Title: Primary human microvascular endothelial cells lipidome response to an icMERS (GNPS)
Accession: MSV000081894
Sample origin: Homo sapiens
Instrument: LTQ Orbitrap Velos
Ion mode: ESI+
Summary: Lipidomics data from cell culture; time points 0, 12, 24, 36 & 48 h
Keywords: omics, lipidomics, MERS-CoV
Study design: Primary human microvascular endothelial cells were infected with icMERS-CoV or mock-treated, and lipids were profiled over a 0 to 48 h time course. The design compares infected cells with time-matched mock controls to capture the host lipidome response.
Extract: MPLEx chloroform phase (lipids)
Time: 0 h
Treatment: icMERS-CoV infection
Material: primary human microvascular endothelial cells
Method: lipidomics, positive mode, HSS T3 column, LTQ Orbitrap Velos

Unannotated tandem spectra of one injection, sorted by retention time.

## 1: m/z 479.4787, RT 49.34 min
m/z        I(rel)
109.0815   360
123.0887   392
125.1154   395
137.0908   281
151.1263   622
165.1570   310
193.1370   487
423.2222   459
443.5228   431
461.4395   999

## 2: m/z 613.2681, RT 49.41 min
m/z        I(rel)
239.1969   294
327.3159   313
339.9881   172
557.5388   28
594.7549   110
596.1323   999

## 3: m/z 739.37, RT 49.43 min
m/z        I(rel)
97.1007    108
155.0095   417
184.0726   999
185.0772   115
211.0361   387
265.2485   142
311.2577   115
312.2588   141
598.4902   734
648.4239   288

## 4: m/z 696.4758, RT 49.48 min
m/z        I(rel)
221.1529   484
222.1561   300
363.1704   811
364.1737   720
419.2324   301
420.2361   312
527.2531   244
528.2569   609
584.3199   999
640.3820   736

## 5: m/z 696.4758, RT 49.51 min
m/z        I(rel)
419.2344   26
420.2740   38
475.3493   33
476.3250   51
584.3932   40
633.4940   39
639.6019   58
640.4522   375
648.4472   283
679.4568   999

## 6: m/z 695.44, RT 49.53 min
m/z        I(rel)
184.0728   371
221.1528   491
363.1706   786
419.2332   642
475.2951   173
527.2534   448
583.3160   922
591.3569   154
639.3784   999
695.4407   438

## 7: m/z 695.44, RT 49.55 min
m/z        I(rel)
363.1681   35
419.2043   130
475.3175   163
565.3729   24
583.3210   117
621.4747   49
639.4083   999
647.4918   708
661.3409   21
677.5842   82

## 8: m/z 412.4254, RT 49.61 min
m/z        I(rel)
90.1196    21
301.2510   57
356.3432   91
384.4574   34
394.4557   999
395.4123   147

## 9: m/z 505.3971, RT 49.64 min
m/z        I(rel)
392.2067   586
393.2105   978
395.0909   449
424.8700   364
449.2721   999
499.5329   382

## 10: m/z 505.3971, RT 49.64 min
m/z        I(rel)
361.3893   57
391.3023   50
392.2748   72
431.5157   47
447.5306   187
449.3629   598
459.3421   81
487.5026   999
488.4251   105
497.5175   58

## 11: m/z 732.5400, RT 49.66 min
m/z        I(rel)
184.0656   999
185.0608   270
186.0683   106
255.2310   25
714.4901   21
715.6670   44

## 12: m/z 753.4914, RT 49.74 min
m/z        I(rel)
124.9985   35
146.9811   470
184.0726   999
185.0759   103
547.4719   66
548.4720   153
569.4532   174
570.4548   304
649.4252   168
694.4442   85

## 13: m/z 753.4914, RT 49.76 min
m/z        I(rel)
184.0956   143
569.5307   125
570.5057   148
612.6939   42
680.5913   71
693.5607   934
694.5095   999
706.6327   122
707.5521   225
735.6948   77

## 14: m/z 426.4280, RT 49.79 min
m/z        I(rel)
114.0908   69
308.3306   72
324.3631   59
340.3559   50
366.3718   152
378.4084   110
384.3821   648
396.4180   999
408.4182   165
426.4300   329

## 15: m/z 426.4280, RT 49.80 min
m/z        I(rel)
146.0706   36
340.3774   41
356.4155   32
366.3887   322
380.4426   59
391.4705   52
396.4545   439
397.3941   45
408.4794   453
409.4429   999

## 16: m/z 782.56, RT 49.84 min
m/z        I(rel)
184.0606   999
185.0400   179
186.0524   52
479.5684   21
641.5684   114
695.6369   26
764.7426   23

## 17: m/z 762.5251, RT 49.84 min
m/z        I(rel)
95.0847    42
121.1005   38
135.1165   32
184.0726   999
185.0763   58
199.1685   29
237.2205   32
309.2764   31
577.5156   252
621.4848   229

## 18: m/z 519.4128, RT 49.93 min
m/z        I(rel)
165.1440   43
179.2128   54
207.1533   43
417.2357   42
461.5615   62
463.2605   127
473.4838   51
483.5742   140
501.4557   999
502.3820   66

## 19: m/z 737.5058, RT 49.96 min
m/z        I(rel)
95.0851    25
121.1006   25
135.1166   25
184.0727   999
185.0763   46
203.1787   25
311.2570   183
554.4909   24
597.4849   270
647.4200   113

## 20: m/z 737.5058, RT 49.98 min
m/z        I(rel)
184.1281   507
482.4127   271
483.4338   330
551.9995   234
552.6159   840
596.4816   104
678.5868   440
679.5869   999
719.7104   119
720.6310   188

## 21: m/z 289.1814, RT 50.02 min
m/z        I(rel)
85.9233    68
106.0756   439
135.1318   214
137.1402   61
163.1456   270
187.1983   137
188.8978   109
229.2524   257
247.0556   156
271.2771   999

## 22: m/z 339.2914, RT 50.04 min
m/z        I(rel)
109.0939   148
121.1229   231
135.1444   134
247.1587   364
265.2195   999
267.2025   215
303.3698   148
304.3786   332
321.3223   784
322.3134   706

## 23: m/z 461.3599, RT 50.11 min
m/z        I(rel)
85.1056    310
141.1250   728
149.1050   140
155.1827   575
289.1032   999
303.2287   628
307.1451   381
321.2012   304
443.5241   106
445.2100   290

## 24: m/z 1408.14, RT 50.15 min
m/z        I(rel)
685.6313   31
703.6554   853
704.6200   999
705.5852   314
717.6508   31
718.6285   44
885.8225   34
886.7833   500
887.7227   754
888.6897   284

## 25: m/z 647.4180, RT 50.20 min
m/z        I(rel)
479.2325   40
535.2952   250
591.3575   469
647.4197   999

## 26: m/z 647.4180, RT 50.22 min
m/z        I(rel)
479.2985   22
535.3178   112
591.3917   999

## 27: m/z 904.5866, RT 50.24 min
m/z        I(rel)
309.2488   286
371.0342   208
399.1584   225
439.5017   139
703.6063   157
846.8488   157
851.3607   233
870.6100   155
886.7955   443
887.7446   999

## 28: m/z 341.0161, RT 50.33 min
m/z        I(rel)
95.1093    69
123.1264   88
267.3320   146
305.3391   58
323.3917   348
325.0193   999
326.0289   677

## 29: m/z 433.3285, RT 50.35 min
m/z        I(rel)
99.0675    194
141.1078   801
149.0567   412
275.1468   896
289.0842   999
293.1315   337
307.2303   262
345.0514   302
377.4209   122
415.4038   494

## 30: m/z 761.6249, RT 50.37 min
m/z        I(rel)
184.0246   934
185.0580   114
483.3316   110
575.5222   96
576.5315   999
577.6556   67
621.5817   101
703.6121   163
743.6263   131
744.5991   162

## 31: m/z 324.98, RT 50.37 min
m/z        I(rel)
309.9615   999

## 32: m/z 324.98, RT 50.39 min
m/z        I(rel)
123.1477   67
211.2135   51
265.1691   112
266.1083   63
269.2905   105
280.2369   226
289.3101   140
293.2906   145
307.2919   999
308.2618   45

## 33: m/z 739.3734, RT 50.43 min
m/z        I(rel)
95.0848    68
155.0097   112
184.0726   999
185.0768   71
211.0351   62
265.2513   32
311.2572   70
312.2609   50
598.4896   209
648.4227   72

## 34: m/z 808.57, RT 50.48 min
m/z        I(rel)
184.0478   999
185.1017   221
186.1672   53
537.3546   70
621.5959   108
623.6581   54
649.5786   63
650.5151   131
666.5898   68
762.6926   63

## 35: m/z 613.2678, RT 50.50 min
m/z        I(rel)
239.1740   268
295.3167   38
340.0005   159
442.4862   39
452.4182   76
482.5387   73
483.4535   30
557.4741   36
594.6008   455
596.0046   999

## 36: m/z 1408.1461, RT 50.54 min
m/z        I(rel)
703.6953   597
704.6671   312
705.8434   108
706.6364   754
707.5657   282
720.5763   82
721.5826   37
887.7537   36
889.6450   999
890.6119   447

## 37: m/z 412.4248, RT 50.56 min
m/z        I(rel)
300.3040   334
301.2919   104
326.4065   24
377.3530   23
382.4206   24
394.3988   999
395.3277   162

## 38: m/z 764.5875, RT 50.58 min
m/z        I(rel)
184.0652   145
577.5998   65
578.6030   99
579.5732   991
623.5239   763
706.5819   999
746.7460   26

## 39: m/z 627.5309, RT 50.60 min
m/z        I(rel)
203.2205   33
253.2621   51
269.2238   57
271.2567   49
339.2963   712
340.0076   47
341.3062   999
395.4455   25
571.4964   25
610.0302   183

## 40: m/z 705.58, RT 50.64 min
m/z        I(rel)
184.0726   999
185.0762   270
186.0769   117

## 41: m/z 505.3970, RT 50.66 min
m/z        I(rel)
247.2447   47
296.3364   43
333.2323   42
375.3416   57
447.5457   76
449.4109   133
467.3051   42
469.5525   98
487.5585   999
488.5217   284

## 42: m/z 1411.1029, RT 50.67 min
m/z        I(rel)
703.6464   58
704.6963   110
705.9895   159
706.6436   999
707.5864   135
708.5793   98
720.6332   146
889.6534   132
890.7017   167
891.6771   162

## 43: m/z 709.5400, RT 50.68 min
m/z        I(rel)
124.9992   37
184.0726   999
185.0761   347
186.0768   292
187.0802   40

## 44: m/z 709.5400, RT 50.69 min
m/z        I(rel)
184.0232   999
185.0156   394
186.0337   267
187.1114   34

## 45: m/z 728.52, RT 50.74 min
m/z        I(rel)
146.9812   999
184.0727   262
413.2048   26
441.2354   29
523.4698   537
544.4948   32
545.4517   848
668.4847   36
669.4425   591
728.5168   372

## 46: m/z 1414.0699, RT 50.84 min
m/z        I(rel)
706.5841   885
707.5601   999
708.5367   239
720.6062   129
721.6044   149
722.5735   37
889.6586   53
890.6359   69
891.6279   26
1353.9736  42

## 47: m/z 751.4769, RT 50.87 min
m/z        I(rel)
124.9990   22
184.0728   999
185.0763   117
647.4200   783

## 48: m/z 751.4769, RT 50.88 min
m/z        I(rel)
184.0101   147
647.4351   207
705.4415   999

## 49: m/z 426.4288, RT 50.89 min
m/z        I(rel)
116.0701   41
139.1599   30
146.0808   49
272.2933   35
338.3807   33
378.4118   47
384.3825   999
396.4182   632
408.4185   982
426.4303   432

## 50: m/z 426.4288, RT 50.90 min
m/z        I(rel)
146.1357   52
339.4002   46
356.4088   33
370.3138   23
380.3654   53
383.9106   23
391.4224   60
396.4400   232
397.4870   28
409.3990   999

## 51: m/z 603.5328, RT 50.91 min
m/z        I(rel)
95.0849    335
97.1006    181
109.1007   249
121.1007   239
123.1164   104
135.1164   247
149.1320   138
247.2413   129
265.2516   340
603.5319   999

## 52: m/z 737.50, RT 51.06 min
m/z        I(rel)
184.0726   999
185.0763   139
186.0764   48
486.4693   26
508.3035   29
538.5671   27
552.5042   102
605.3695   43
661.4337   110
679.4370   42

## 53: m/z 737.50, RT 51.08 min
m/z        I(rel)
184.0663   423
185.1830   66
483.5190   64
551.7166   152
552.5694   999
639.4545   87
678.6097   110
679.5552   860
719.5443   129
720.6550   95

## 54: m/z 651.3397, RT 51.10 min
m/z        I(rel)
277.3314   78
295.2648   645
309.3654   21
321.9903   344
341.3417   38
539.4520   25
594.4457   92
595.4446   378
632.4880   33
634.2335   999

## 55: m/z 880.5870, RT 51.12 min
m/z        I(rel)
184.0972   346
255.1960   135
695.6210   130
821.6756   170
825.4169   122
845.8089   178
846.7298   286
851.1172   146
862.7828   999
863.7167   157

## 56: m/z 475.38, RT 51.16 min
m/z        I(rel)
99.0792    421
141.0813   717
155.1170   418
169.1989   429
289.0340   927
303.1938   614
307.1346   398
317.0562   610
419.1929   999
457.4311   395

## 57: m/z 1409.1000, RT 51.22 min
m/z        I(rel)
703.6150   611
704.6248   135
705.8238   129
706.5815   663
717.5817   33
720.6238   71
886.6621   50
887.7388   82
889.5474   999
890.5725   37

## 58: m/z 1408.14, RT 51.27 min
m/z        I(rel)
686.6255   33
703.0437   51
703.7042   760
704.6686   999
705.6450   362
717.7298   34
718.7690   41
886.7510   486
887.7494   773
888.7522   325

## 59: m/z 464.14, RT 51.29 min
m/z        I(rel)
123.1150   60
147.0664   79
149.0441   253
341.0201   122
342.0179   201
343.0138   999
359.0246   101
360.0304   81
361.0240   690
431.0854   240

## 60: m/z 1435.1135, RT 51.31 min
m/z        I(rel)
703.6105   604
704.6149   67
717.6165   37
730.6324   69
731.8065   120
732.6044   777
746.6154   88
913.7057   74
914.9305   195
915.6951   999

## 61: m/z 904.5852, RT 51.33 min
m/z        I(rel)
309.3565   181
586.6296   217
603.7002   190
627.6219   178
719.7472   267
740.5223   189
845.5545   502
849.5830   251
886.8580   503
887.7117   999

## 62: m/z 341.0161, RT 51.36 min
m/z        I(rel)
95.0849    6
324.9854   198
326.9643   11
341.0166   999

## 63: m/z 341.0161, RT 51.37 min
m/z        I(rel)
85.0960    22
97.1153    37
123.1458   47
267.2531   75
323.3247   54
324.9591   999
325.9742   347
326.9586   40

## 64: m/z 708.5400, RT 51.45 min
m/z        I(rel)
124.9995   27
184.0729   999
185.0763   258
186.0771   105

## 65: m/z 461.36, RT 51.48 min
m/z        I(rel)
149.0941   40
155.1846   147
195.2272   71
289.1906   243
303.2737   181
307.2702   76
321.3301   56
445.1507   999

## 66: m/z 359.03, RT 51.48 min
m/z        I(rel)
321.0227   999
331.0432   910
340.3495   853

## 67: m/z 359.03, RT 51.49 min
m/z        I(rel)
127.0249   196
195.2230   272
207.2406   134
233.2588   244
245.2916   145
251.0729   191
253.1640   215
275.2371   290
303.1296   627
341.2664   999

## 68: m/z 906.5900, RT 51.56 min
m/z        I(rel)
227.2422   242
309.2339   387
310.1711   416
355.2499   246
429.4152   266
629.7941   369
862.0282   310
872.8351   338
888.8820   999
889.6502   828

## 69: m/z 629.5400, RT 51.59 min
m/z        I(rel)
203.2295   42
269.2533   50
270.2473   66
271.2217   61
341.3360   959
342.2958   999
343.2771   495
345.2805   37
611.5726   48
629.5489   136

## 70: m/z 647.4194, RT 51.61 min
m/z        I(rel)
479.2328   69
535.2952   559
591.3575   999
647.4199   869

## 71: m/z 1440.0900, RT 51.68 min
m/z        I(rel)
706.7356   810
707.6296   901
708.5889   188
720.6557   106
721.6370   124
732.7349   822
733.6195   999
734.5718   227
746.6543   110
747.6534   136

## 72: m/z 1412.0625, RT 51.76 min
m/z        I(rel)
706.6890   999
707.5900   388
720.6528   140
721.6569   60
889.6986   59
890.6979   29

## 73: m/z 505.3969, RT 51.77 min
m/z        I(rel)
95.0848    498
97.1007    505
109.1004   886
111.1167   380
123.1163   999
179.1538   493
184.9317   327
298.3438   511
365.7440   340
449.3546   672

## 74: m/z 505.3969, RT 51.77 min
m/z        I(rel)
123.1543   41
379.3666   47
447.3946   60
449.3969   169
459.5590   70
460.4306   48
469.4035   89
486.7445   83
487.5198   999
488.5162   322

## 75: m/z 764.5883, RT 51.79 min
m/z        I(rel)
124.9993   24
184.0727   999
185.0763   128
339.2887   22
340.2904   21
624.5040   123

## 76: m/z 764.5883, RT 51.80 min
m/z        I(rel)
184.0536   129
579.6587   22
580.7211   111
623.6838   84
624.5845   999
625.2307   29
706.7001   45
707.6232   525
747.7708   25
748.6212   22

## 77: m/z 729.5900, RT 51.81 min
m/z        I(rel)
184.0121   999
546.4585   56
669.5849   62
670.5201   599
711.6376   159

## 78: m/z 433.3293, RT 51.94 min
m/z        I(rel)
95.0848    84
97.1006    61
109.1006   131
111.1159   44
121.1007   60
123.1163   106
137.1319   75
149.0228   999
149.1322   37
151.1473   44

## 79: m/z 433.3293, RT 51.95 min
m/z        I(rel)
85.1074    420
127.1083   774
141.1503   742
149.0227   259
275.1899   975
289.1601   999
293.1643   376
307.2446   316
377.3279   121
415.4605   621

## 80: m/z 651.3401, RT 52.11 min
m/z        I(rel)
277.3247   77
295.2935   661
322.0359   337
341.3539   27
357.1272   21
595.4197   33
633.0256   83
634.3070   999

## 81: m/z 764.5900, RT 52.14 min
m/z        I(rel)
184.0375   160
578.5577   27
579.5691   245
623.5440   999
624.2606   29
706.6144   106

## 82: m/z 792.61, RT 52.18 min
m/z        I(rel)
184.0397   88
605.5863   151
606.6519   184
607.5977   999
651.6102   81
733.5750   83
734.6038   243

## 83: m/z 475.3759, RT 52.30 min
m/z        I(rel)
99.1061    298
141.1209   450
155.1208   312
169.1545   283
289.1259   617
303.1658   348
307.1744   281
317.2259   430
419.2499   999
457.5057   572

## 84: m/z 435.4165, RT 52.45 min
m/z        I(rel)
95.0848    720
97.1005    412
109.1006   999
111.1163   340
113.0591   327
123.1163   894
137.1319   911
151.1475   470
179.1787   287
183.1372   435

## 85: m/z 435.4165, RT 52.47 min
m/z        I(rel)
267.1921   92
281.2227   123
295.2102   131
309.2487   136
323.2829   138
337.2871   149
351.3389   173
365.3196   101
399.3717   101
417.4017   999

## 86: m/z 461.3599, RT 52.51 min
m/z        I(rel)
85.1111    407
99.0962    355
141.1180   796
149.0461   153
155.1614   570
289.0822   999
303.1149   827
307.1551   392
321.1777   346
443.4352   157

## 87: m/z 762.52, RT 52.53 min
m/z        I(rel)
124.9994   37
184.0726   999
185.0762   297
186.0770   314
187.0802   65

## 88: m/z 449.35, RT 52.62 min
m/z        I(rel)
85.0893    280
99.1201    237
141.1080   709
142.1503   511
289.2630   283
290.2027   670
291.1872   729
309.2232   326
413.4277   179
431.4491   999

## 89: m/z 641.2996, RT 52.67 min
m/z        I(rel)
249.3062   21
267.2477   519
340.0157   242
623.1343   112
624.2236   999

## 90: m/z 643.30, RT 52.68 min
m/z        I(rel)
151.1605   33
267.3121   368
268.2857   104
269.2909   145
340.0175   110
341.7031   259
587.4206   26
623.8989   56
625.6508   520
626.3409   999

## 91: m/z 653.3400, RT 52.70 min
m/z        I(rel)
277.2896   78
297.3699   331
322.1643   134
323.1405   80
324.0342   245
341.3000   232
369.4506   94
597.5151   268
635.9151   788
636.5363   999

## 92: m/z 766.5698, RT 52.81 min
m/z        I(rel)
184.0741   999
185.0837   131
624.5501   31
625.5961   51
626.5580   346
708.4941   30

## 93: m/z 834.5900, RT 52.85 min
m/z        I(rel)
184.0986   999
185.0438   220
186.0361   85
227.1980   190
281.3159   29
309.3063   293
649.6190   147
775.6794   33

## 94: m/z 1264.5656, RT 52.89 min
m/z        I(rel)
307.2219   446
309.2733   999
310.2522   689
782.6589   592
1061.7847  285
1121.8181  266
1122.7332  184
1246.1598  179
1246.9595  321
1247.9326  347

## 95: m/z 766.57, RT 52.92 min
m/z        I(rel)
184.0407   999
227.1931   45
228.2002   26
255.2086   40
256.2668   32
283.2314   59
284.2521   49
623.5714   46
624.6649   108
625.5700   852

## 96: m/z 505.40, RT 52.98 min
m/z        I(rel)
123.1099   72
137.0074   40
445.3497   42
446.3167   41
447.4785   55
448.6513   46
449.4793   260
469.4008   52
487.4196   999
488.3337   75

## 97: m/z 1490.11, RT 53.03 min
m/z        I(rel)
732.5620   856
733.3256   24
746.6083   136
758.5894   999
772.6116   134
915.7538   50
941.6500   57
1431.0452  48

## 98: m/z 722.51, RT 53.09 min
m/z        I(rel)
184.0869   644
185.0709   155
186.0624   44
359.2709   319
361.3195   139
362.2686   444
364.2836   999
581.6260   45
598.5214   69
704.6033   240

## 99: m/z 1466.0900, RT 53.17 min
m/z        I(rel)
732.6813   615
733.6616   999
734.6364   575
746.6614   95
747.6794   160
748.7087   85
759.6451   52
916.7610   59
917.7202   44
1407.1647  51

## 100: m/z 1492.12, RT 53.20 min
m/z        I(rel)
732.6277   576
733.6170   896
734.6058   474
747.6387   146
758.6597   572
759.6626   999
760.6240   550
773.6718   139
774.6941   79
1433.1360  82
